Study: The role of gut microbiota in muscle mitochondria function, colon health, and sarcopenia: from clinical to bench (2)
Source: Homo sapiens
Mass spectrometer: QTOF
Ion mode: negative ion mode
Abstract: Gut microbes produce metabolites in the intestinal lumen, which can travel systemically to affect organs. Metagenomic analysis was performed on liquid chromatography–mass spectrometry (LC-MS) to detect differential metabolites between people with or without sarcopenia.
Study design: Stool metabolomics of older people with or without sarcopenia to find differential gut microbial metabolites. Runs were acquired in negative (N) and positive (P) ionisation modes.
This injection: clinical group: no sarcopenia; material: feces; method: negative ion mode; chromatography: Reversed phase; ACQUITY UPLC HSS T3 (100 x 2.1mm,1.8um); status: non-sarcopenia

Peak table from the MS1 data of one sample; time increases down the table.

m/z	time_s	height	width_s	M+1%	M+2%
550.110	433	6.0e2	4	-	-
539.356	433	5.6e2	28	-	-
393.227	433	4.7e2	14	-	-
477.320	433	3.9e2	17	-	-
779.543	433	9.0e2	3	-	-
473.287	433	5.9e2	4	-	-
485.258	433	5.0e2	3	-	-
469.314	433	4.5e2	24	-	-
425.246	434	8.1e2	4	-	-
449.290	434	5.2e2	15	-	-
474.246	434	3.8e2	3	-	-
257.176	434	3.5e2	3	-	-
541.371	434	2.8e2	5	-	-
157.088	434	2.4e2	3	-	-
407.279	434	1.0e3	3	-	-
435.310	434	1.0e3	3	-	-
443.256	434	3.6e2	2	-	-
498.307	434	3.1e2	2	-	-
463.269	434	3.0e2	10	-	-
509.308	435	6.6e2	49	-	-
515.300	435	1.0e3	3	37	-
487.340	435	9.0e2	4	34	-
540.311	435	3.0e2	11	-	-
455.267	436	5.8e2	6	-	-
523.362	436	3.7e2	47	-	-
216.168	437	8.2e2	26	-	-
463.306	437	4.4e2	3	-	-
504.260	437	3.6e2	2	-	-
523.310	438	2.8e2	7	-	-
381.171	438	4.2e2	4	-	-
170.887	439	5.4e2	83	-	-
195.768	439	3.2e2	3	-	-
138.019	439	2.8e2	6	-	-
211.946	439	5.0e2	10	-	-
270.974	439	2.7e2	13	-	-
426.277	440	6.0e2	3	-	-
453.294	440	4.7e2	2	-	-
450.321	440	9.0e2	3	-	-
319.190	440	7.1e2	3	-	-
499.304	440	5.0e2	5	-	-
